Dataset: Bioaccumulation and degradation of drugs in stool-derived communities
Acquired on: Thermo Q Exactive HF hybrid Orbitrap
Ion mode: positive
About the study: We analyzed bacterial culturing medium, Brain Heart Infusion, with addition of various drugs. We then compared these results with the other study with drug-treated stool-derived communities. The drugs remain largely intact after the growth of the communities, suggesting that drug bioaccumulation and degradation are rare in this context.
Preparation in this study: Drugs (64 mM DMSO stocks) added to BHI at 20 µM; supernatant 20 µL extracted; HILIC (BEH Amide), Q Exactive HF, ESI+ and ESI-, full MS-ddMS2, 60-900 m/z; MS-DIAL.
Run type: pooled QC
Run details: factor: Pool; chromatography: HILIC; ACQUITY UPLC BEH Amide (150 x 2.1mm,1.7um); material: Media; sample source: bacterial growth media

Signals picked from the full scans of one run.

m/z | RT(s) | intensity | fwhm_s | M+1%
356.254 | 32 | 3.8e6 | 2 | 20
188.128 | 32 | 2.2e6 | 3 | -
185.128 | 32 | 1.7e6 | 4 | -
234.134 | 32 | 1.5e6 | 2 | -
116.071 | 32 | 1.3e6 | 5 | -
275.139 | 32 | 1.2e6 | 4 | -
98.060 | 32 | 1.2e6 | 5 | -
239.139 | 32 | 1.1e6 | 4 | -
398.228 | 32 | 1.0e6 | 2 | -
110.522 | 32 | 8.2e5 | 2 | -
343.223 | 32 | 7.8e5 | 2 | -
120.081 | 32 | 7.1e5 | 11 | -
226.107 | 32 | 6.8e5 | 4 | -
390.239 | 32 | 6.6e5 | 2 | -
291.170 | 32 | 6.2e5 | 4 | -
212.128 | 32 | 6.0e5 | 3 | -
305.186 | 32 | 4.0e5 | 4 | -
169.097 | 32 | 2.1e6 | 2 | -
285.144 | 32 | 1.8e6 | 3 | -
227.011 | 32 | 1.4e6 | 2 | -
342.239 | 32 | 1.2e6 | 2 | -
312.064 | 32 | 7.5e5 | 2 | -
324.192 | 32 | 7.3e5 | 2 | -
299.160 | 32 | 6.6e5 | 3 | -
300.134 | 32 | 6.6e5 | 3 | -
267.134 | 32 | 6.5e5 | 3 | -
171.113 | 32 | 6.0e5 | 2 | -
200.092 | 32 | 5.7e5 | 4 | -
99.014 | 32 | 4.9e5 | 4 | -
384.213 | 33 | 4.7e6 | 3 | 18
152.034 | 33 | 2.0e6 | 1 | -
301.212 | 33 | 1.9e6 | 2 | -
112.076 | 33 | 1.8e6 | 5 | -
169.061 | 33 | 1.7e6 | 2 | -
230.139 | 33 | 1.5e6 | 3 | -
243.170 | 33 | 1.1e6 | 2 | -
233.988 | 33 | 1.1e6 | 1 | -
206.129 | 33 | 8.6e5 | 5 | -
116.082 | 33 | 7.6e5 | 2 | -
398.265 | 33 | 6.8e5 | 1 | -
198.124 | 33 | 6.3e5 | 7 | -
223.108 | 33 | 5.1e5 | 3 | -
273.145 | 33 | 4.9e5 | 2 | -
275.160 | 33 | 4.8e5 | 2 | -
213.123 | 33 | 4.5e5 | 2 | -
221.148 | 33 | 4.0e5 | 2 | -
253.127 | 33 | 3.8e5 | 3 | -
117.006 | 33 | 5.0e6 | 1 | -
361.048 | 33 | 4.5e6 | 1 | -
217.977 | 33 | 3.3e6 | 2 | -
196.957 | 33 | 3.2e6 | 2 | -
175.983 | 33 | 2.6e6 | 3 | -
319.186 | 33 | 2.4e6 | 5 | -
167.082 | 33 | 1.9e6 | 2 | -
194.129 | 33 | 1.4e6 | 6 | -
176.951 | 33 | 1.0e6 | 1 | -
199.144 | 33 | 1.0e6 | 2 | -
211.108 | 33 | 7.8e5 | 3 | -
198.113 | 33 | 7.6e5 | 2 | -
258.146 | 33 | 7.5e5 | 2 | -
321.181 | 33 | 4.2e5 | 4 | -
135.499 | 33 | 4.4e6 | 2 | -
365.903 | 33 | 2.6e6 | 2 | -
324.876 | 33 | 1.6e6 | 2 | -
273.181 | 33 | 1.6e6 | 3 | -
269.186 | 33 | 1.1e6 | 2 | -
152.107 | 33 | 8.4e5 | 3 | -
252.123 | 34 | 4.7e6 | 3 | -
157.026 | 34 | 5.2e6 | 5 | -
178.090 | 34 | 4.5e6 | 3 | -
165.501 | 34 | 3.7e6 | 4 | -
158.063 | 34 | 2.5e6 | 4 | -
301.957 | 34 | 1.1e6 | 2 | -
81.004 | 35 | 2.8e6 | 7 | -
278.014 | 35 | 9.8e5 | 2 | -
161.027 | 35 | 2.5e6 | 6 | -
183.995 | 35 | 2.0e6 | 4 | -
111.056 | 35 | 1.8e6 | 1 | -
145.489 | 35 | 1.3e6 | 6 | -
62.019 | 35 | 4.2e6 | 8 | -
404.888 | 35 | 1.1e6 | 2 | -
160.034 | 36 | 4.1e6 | 6 | -
62.990 | 36 | 3.7e6 | 8 | -
65.994 | 36 | 2.8e6 | 7 | -
83.017 | 36 | 2.1e6 | 8 | -
143.990 | 36 | 2.6e6 | 5 | -
260.956 | 36 | 2.4e6 | 4 | -
153.993 | 36 | 1.8e6 | 5 | -
255.963 | 36 | 2.0e6 | 10 | -
274.183 | 36 | 1.7e6 | 8 | -
160.031 | 36 | 9.7e5 | 4 | -
63.007 | 37 | 2.4e6 | 8 | -
246.931 | 37 | 1.9e6 | 3 | -
134.956 | 37 | 1.8e6 | 8 | -
139.087 | 37 | 1.4e6 | 3 | -
64.239 | 37 | 1.1e6 | 4 | -
154.086 | 37 | 4.1e6 | 9 | -
101.003 | 37 | 2.6e6 | 4 | -
146.060 | 37 | 2.4e6 | 5 | -
157.588 | 37 | 1.9e6 | 3 | -
157.023 | 38 | 3.6e6 | 6 | -
162.077 | 38 | 2.8e6 | 5 | -
157.048 | 38 | 3.0e6 | 6 | -
115.050 | 38 | 2.9e6 | 4 | -
159.035 | 39 | 1.8e6 | 3 | -
186.076 | 39 | 1.6e6 | 3 | -
453.307 | 39 | 1.4e6 | 3 | -
124.076 | 39 | 4.3e6 | 5 | -
160.097 | 39 | 2.0e6 | 2 | -
259.165 | 39 | 2.0e6 | 6 | -
149.071 | 40 | 2.2e6 | 4 | -
157.070 | 40 | 1.9e6 | 2 | -
225.123 | 40 | 1.4e6 | 3 | -
377.207 | 40 | 3.9e6 | 8 | 36
339.137 | 40 | 3.6e6 | 3 | -
336.167 | 40 | 1.3e6 | 2 | -
292.104 | 40 | 1.2e6 | 4 | -
111.064 | 41 | 2.5e6 | 8 | -
301.118 | 41 | 1.6e6 | 3 | -
127.058 | 41 | 9.4e5 | 4 | -
167.082 | 41 | 5.0e6 | 3 | -
138.091 | 41 | 3.5e6 | 10 | -
305.171 | 41 | 3.2e6 | 10 | -
217.977 | 41 | 2.2e6 | 10 | -
104.071 | 41 | 1.0e6 | 4 | -
384.347 | 41 | 7.8e5 | 5 | -
227.139 | 41 | 4.8e6 | 7 | -
218.139 | 41 | 4.5e6 | 5 | -
365.903 | 41 | 2.8e6 | 2 | -
207.186 | 41 | 2.2e6 | 7 | -
194.154 | 41 | 1.7e6 | 70 | -
370.234 | 41 | 1.1e6 | 6 | -
324.876 | 41 | 8.9e5 | 2 | -
280.165 | 41 | 5.7e5 | 4 | -
149.071 | 42 | 3.1e6 | 2 | -
126.494 | 42 | 2.1e6 | 5 | -
379.238 | 42 | 2.0e6 | 4 | -
147.007 | 42 | 1.8e6 | 5 | -
172.097 | 42 | 1.4e6 | 3 | -
421.244 | 42 | 1.2e6 | 3 | -
223.968 | 42 | 1.0e6 | 4 | -
241.082 | 42 | 8.9e5 | 1 | -
188.092 | 42 | 1.0e6 | 4 | -
204.087 | 42 | 1.0e6 | 3 | -
79.016 | 43 | 4.9e6 | 2 | -
229.155 | 43 | 1.6e6 | 9 | -
108.045 | 43 | 1.5e6 | 4 | -
292.030 | 43 | 9.2e5 | 4 | -
81.026 | 43 | 5.2e6 | 2 | -
236.963 | 43 | 4.8e6 | 4 | -
173.129 | 43 | 4.1e6 | 7 | -
117.006 | 43 | 3.6e6 | 6 | -
313.144 | 43 | 1.1e6 | 58 | -
278.014 | 43 | 9.7e5 | 2 | -
328.224 | 43 | 5.6e5 | 2 | -
163.087 | 43 | 4.7e5 | 7 | -
128.071 | 43 | 2.0e6 | 7 | -
368.902 | 43 | 9.1e5 | 2 | -
199.975 | 43 | 9.1e5 | 2 | -
180.942 | 43 | 6.8e5 | 5 | -
97.040 | 43 | 5.1e5 | 6 | -
531.156 | 44 | 1.9e6 | 5 | -
533.153 | 44 | 1.7e6 | 3 | -
263.999 | 44 | 1.7e6 | 2 | -
241.170 | 44 | 1.5e6 | 4 | -
213.102 | 44 | 1.1e6 | 4 | -
176.951 | 44 | 7.5e5 | 7 | -
168.063 | 44 | 7.5e5 | 2 | -
143.082 | 44 | 6.2e5 | 4 | -
132.066 | 44 | 6.1e5 | 3 | -
325.227 | 44 | 5.4e5 | 4 | -
201.123 | 44 | 1.1e6 | 5 | -
309.156 | 44 | 9.8e5 | 3 | -
208.097 | 44 | 9.4e5 | 4 | -
331.915 | 44 | 9.0e5 | 2 | -
301.176 | 44 | 7.0e5 | 3 | -
288.134 | 44 | 6.0e5 | 5 | -
143.959 | 44 | 4.4e5 | 11 | -
128.514 | 44 | 2.5e6 | 6 | -
511.255 | 44 | 1.1e6 | 6 | -
283.208 | 44 | 1.0e6 | 6 | -
223.988 | 44 | 7.2e5 | 10 | -
237.123 | 44 | 6.0e5 | 4 | -
70.301 | 44 | 4.7e5 | 2 | -
680.480 | 44 | 4.2e5 | 6 | -
156.066 | 45 | 3.9e6 | 2 | -
174.076 | 45 | 1.9e6 | 2 | -
198.113 | 45 | 8.7e5 | 7 | -
218.976 | 45 | 6.0e5 | 5 | -
439.133 | 45 | 5.9e5 | 3 | -
182.037 | 45 | 5.8e5 | 4 | -
159.113 | 45 | 1.2e6 | 6 | -
272.106 | 45 | 1.1e6 | 4 | -
212.092 | 45 | 6.9e5 | 7 | -
301.048 | 45 | 6.6e5 | 3 | -
260.999 | 45 | 6.1e5 | 6 | -
284.197 | 45 | 5.2e5 | 4 | -
82.029 | 45 | 5.0e5 | 2 | -
291.155 | 46 | 1.3e6 | 6 | -
321.110 | 46 | 3.9e5 | 6 | -
296.135 | 46 | 8.6e5 | 5 | -
141.983 | 46 | 4.8e5 | 14 | -
164.564 | 46 | 4.3e5 | 4 | -
169.076 | 46 | 4.3e6 | 4 | -
227.154 | 46 | 3.9e6 | 6 | -
158.081 | 46 | 2.1e6 | 4 | -
252.123 | 46 | 6.7e5 | 7 | -
235.108 | 46 | 6.4e5 | 6 | -
138.995 | 47 | 2.7e6 | 15 | -
176.092 | 47 | 2.4e6 | 2 | -
328.915 | 47 | 1.7e6 | 8 | 14
180.102 | 47 | 1.1e6 | 4 | -
111.020 | 47 | 7.9e5 | 21 | -
184.097 | 47 | 6.6e5 | 6 | -
261.145 | 47 | 6.4e5 | 6 | -
291.134 | 47 | 5.3e5 | 5 | -
77.047 | 47 | 4.8e5 | 8 | -
264.983 | 47 | 4.4e5 | 2 | -
280.181 | 47 | 4.4e5 | 5 | -
112.076 | 47 | 3.8e5 | 4 | -
110.020 | 47 | 4.8e6 | 23 | -
205.170 | 47 | 4.0e6 | 6 | 15
317.030 | 47 | 2.1e6 | 4 | 11
358.057 | 47 | 1.1e6 | 5 | -
215.139 | 47 | 1.1e6 | 5 | -
130.159 | 47 | 7.2e5 | 8 | -
81.561 | 47 | 5.6e5 | 4 | -
75.561 | 47 | 4.3e5 | 5 | -
81.562 | 47 | 4.1e5 | 3 | -
257.150 | 48 | 2.0e6 | 4 | 15
130.086 | 48 | 1.9e6 | 5 | -
197.092 | 48 | 1.5e6 | 4 | -
183.989 | 48 | 1.2e6 | 15 | -
321.069 | 48 | 1.0e6 | 4 | -
280.043 | 48 | 9.5e5 | 3 | -
287.889 | 48 | 9.0e5 | 8 | -
246.134 | 48 | 5.8e5 | 5 | -
253.118 | 48 | 4.1e5 | 5 | -
236.053 | 48 | 4.1e5 | 2 | -
305.899 | 48 | 4.0e5 | 8 | -
185.097 | 48 | 5.1e6 | 3 | 8
98.512 | 48 | 3.0e6 | 6 | -
110.065 | 48 | 2.3e6 | 3 | -
168.113 | 48 | 1.5e6 | 4 | -
238.107 | 48 | 8.3e5 | 5 | -
210.112 | 48 | 8.0e5 | 5 | -
425.972 | 48 | 7.0e5 | 5 | -
194.104 | 48 | 5.6e5 | 4 | -
303.155 | 48 | 4.8e5 | 6 | -
336.190 | 48 | 4.0e5 | 6 | -
425.116 | 48 | 3.7e5 | 2 | -
344.218 | 48 | 2.7e6 | 8 | 23
186.981 | 48 | 1.4e6 | 17 | -
493.266 | 48 | 1.3e6 | 4 | 22
211.126 | 48 | 1.3e6 | 4 | -
441.271 | 48 | 1.2e6 | 4 | 25
423.103 | 48 | 1.1e6 | 4 | -
255.134 | 48 | 1.0e6 | 6 | -
234.134 | 48 | 8.0e5 | 3 | -
110.522 | 48 | 6.9e5 | 4 | -
396.213 | 48 | 6.4e5 | 4 | -
268.129 | 48 | 5.3e5 | 4 | -
335.032 | 48 | 4.5e5 | 6 | -
70.300 | 48 | 4.3e5 | 6 | -
201.991 | 48 | 3.7e5 | 6 | -
159.969 | 49 | 1.9e6 | 13 | -
437.116 | 49 | 1.6e6 | 4 | 32
113.035 | 49 | 8.9e5 | 4 | -
224.012 | 49 | 8.5e5 | 13 | -
89.507 | 49 | 6.7e5 | 13 | -
327.155 | 49 | 5.4e5 | 6 | -
226.012 | 49 | 4.8e5 | 9 | -
307.979 | 49 | 4.4e5 | 2 | -
323.096 | 49 | 4.2e5 | 6 | -
200.085 | 49 | 4.0e5 | 4 | -
69.552 | 49 | 3.9e5 | 6 | -
184.986 | 49 | 3.5e6 | 16 | -
299.032 | 49 | 1.8e6 | 5 | -
245.150 | 49 | 1.7e6 | 6 | -
180.990 | 49 | 1.6e6 | 14 | -
271.165 | 49 | 1.4e6 | 6 | -
192.069 | 49 | 1.2e6 | 7 | -
200.996 | 49 | 1.1e6 | 13 | -
241.118 | 49 | 6.4e5 | 6 | -
181.988 | 49 | 6.3e5 | 11 | -
294.053 | 49 | 5.1e5 | 5 | -
455.286 | 49 | 4.5e5 | 6 | -
467.287 | 49 | 4.0e5 | 10 | -
74.097 | 50 | 3.5e6 | 15 | -
266.165 | 50 | 1.4e6 | 6 | 21
85.058 | 50 | 1.4e6 | 7 | -
85.060 | 50 | 9.8e5 | 7 | -
68.782 | 50 | 9.7e5 | 7 | -
129.066 | 50 | 9.4e5 | 4 | -
328.177 | 50 | 8.2e5 | 4 | -
68.783 | 50 | 8.1e5 | 8 | -
95.061 | 50 | 6.2e5 | 12 | -
68.049 | 50 | 5.2e5 | 7 | -
66.048 | 50 | 5.0e5 | 7 | -
194.097 | 50 | 4.8e5 | 4 | -
72.782 | 50 | 4.6e5 | 7 | -
66.049 | 50 | 3.8e5 | 7 | -
252.134 | 50 | 3.8e5 | 7 | -
112.018 | 50 | 3.7e5 | 4 | -
98.512 | 50 | 2.7e6 | 21 | -
115.087 | 50 | 1.7e6 | 4 | -
480.154 | 50 | 1.1e6 | 4 | -
97.969 | 50 | 9.5e5 | 15 | -
72.781 | 50 | 6.0e5 | 8 | -
187.108 | 50 | 5.5e5 | 5 | -
139.068 | 50 | 4.4e5 | 3 | -
301.096 | 50 | 4.4e5 | 5 | -
153.102 | 50 | 4.2e5 | 6 | -
197.111 | 51 | 2.7e6 | 6 | -
285.017 | 51 | 1.5e6 | 5 | -
326.043 | 51 | 1.1e6 | 4 | -
300.102 | 51 | 9.6e5 | 6 | -
192.077 | 51 | 7.0e5 | 5 | -
77.045 | 51 | 6.8e5 | 8 | -
280.038 | 51 | 6.3e5 | 3 | -
255.170 | 51 | 6.1e5 | 5 | -
140.107 | 51 | 5.6e5 | 3 | -
237.112 | 51 | 5.4e5 | 7 | -
466.140 | 51 | 1.3e6 | 4 | -
167.073 | 51 | 9.3e5 | 8 | -
285.143 | 51 | 5.8e5 | 8 | -
139.963 | 51 | 4.9e5 | 13 | -
477.243 | 51 | 4.6e5 | 4 | -
121.051 | 51 | 4.0e5 | 3 | -
250.116 | 52 | 3.0e6 | 4 | 14
323.080 | 52 | 1.9e6 | 7 | -
398.022 | 52 | 1.5e6 | 5 | -
268.166 | 52 | 1.4e6 | 7 | -
509.181 | 52 | 1.4e6 | 4 | 28
212.111 | 52 | 1.3e6 | 5 | 22
328.059 | 52 | 1.3e6 | 7 | -
360.067 | 52 | 5.2e5 | 6 | -
337.139 | 52 | 5.1e5 | 5 | -
360.019 | 52 | 4.4e5 | 5 | -
252.149 | 52 | 1.4e6 | 6 | -
254.150 | 52 | 7.8e5 | 8 | -
113.108 | 52 | 5.8e5 | 7 | -
139.087 | 52 | 5.7e5 | 7 | -
97.076 | 52 | 4.5e5 | 5 | -
136.062 | 52 | 4.7e6 | 6 | 7
79.009 | 52 | 1.4e6 | 5 | -
152.071 | 52 | 1.1e6 | 8 | -
455.261 | 52 | 1.0e6 | 4 | -
214.127 | 52 | 8.1e5 | 8 | -
141.102 | 52 | 8.0e5 | 5 | -
74.525 | 52 | 6.9e5 | 6 | -
481.138 | 52 | 6.3e5 | 4 | -
305.113 | 52 | 4.5e5 | 10 | -
270.181 | 52 | 3.9e5 | 10 | -
239.103 | 52 | 3.8e5 | 8 | -
99.056 | 53 | 3.2e6 | 5 | -
116.144 | 53 | 1.5e6 | 16 | -
245.094 | 53 | 1.1e6 | 6 | -
74.523 | 53 | 1.1e6 | 6 | -
209.129 | 53 | 8.0e5 | 4 | -
223.181 | 53 | 7.8e5 | 9 | -
369.086 | 53 | 5.3e5 | 6 | -
594.142 | 53 | 4.6e5 | 2 | -
288.192 | 53 | 4.6e5 | 5 | -
233.103 | 53 | 9.2e5 | 4 | -
274.119 | 53 | 7.1e5 | 6 | -
751.307 | 53 | 4.1e5 | 3 | -
524.180 | 54 | 1.1e6 | 4 | 26
177.139 | 54 | 9.2e5 | 9 | -
375.067 | 54 | 6.8e5 | 4 | -
127.050 | 54 | 5.9e5 | 5 | -
109.023 | 54 | 4.0e5 | 10 | -
202.042 | 54 | 2.5e6 | 7 | 12
239.118 | 54 | 2.4e6 | 7 | 18
257.165 | 54 | 1.9e6 | 5 | -
170.081 | 54 | 1.9e6 | 7 | -
342.075 | 54 | 8.0e5 | 5 | -
539.239 | 54 | 7.7e5 | 3 | -
379.107 | 54 | 7.4e5 | 5 | -
469.277 | 54 | 6.8e5 | 3 | -
195.104 | 54 | 5.5e5 | 7 | -
302.153 | 54 | 5.2e5 | 4 | -
523.196 | 54 | 5.1e5 | 7 | -
75.036 | 54 | 4.5e5 | 9 | -
203.145 | 54 | 3.7e5 | 7 | -
243.149 | 54 | 3.9e6 | 8 | -
114.055 | 54 | 3.8e6 | 6 | 8
470.261 | 54 | 1.6e6 | 4 | -
266.202 | 54 | 6.0e5 | 3 | -
170.623 | 54 | 5.9e5 | 4 | -
539.180 | 54 | 5.6e5 | 4 | -
171.076 | 54 | 4.1e5 | 4 | -
184.017 | 54 | 3.9e5 | 9 | -
183.095 | 55 | 3.2e6 | 6 | -
131.082 | 55 | 2.2e6 | 5 | -
138.069 | 55 | 1.3e6 | 8 | -
485.260 | 55 | 5.6e5 | 4 | -
538.196 | 55 | 5.5e5 | 5 | -
291.107 | 55 | 4.2e5 | 2 | -
61.040 | 55 | 5.4e6 | 5 | -
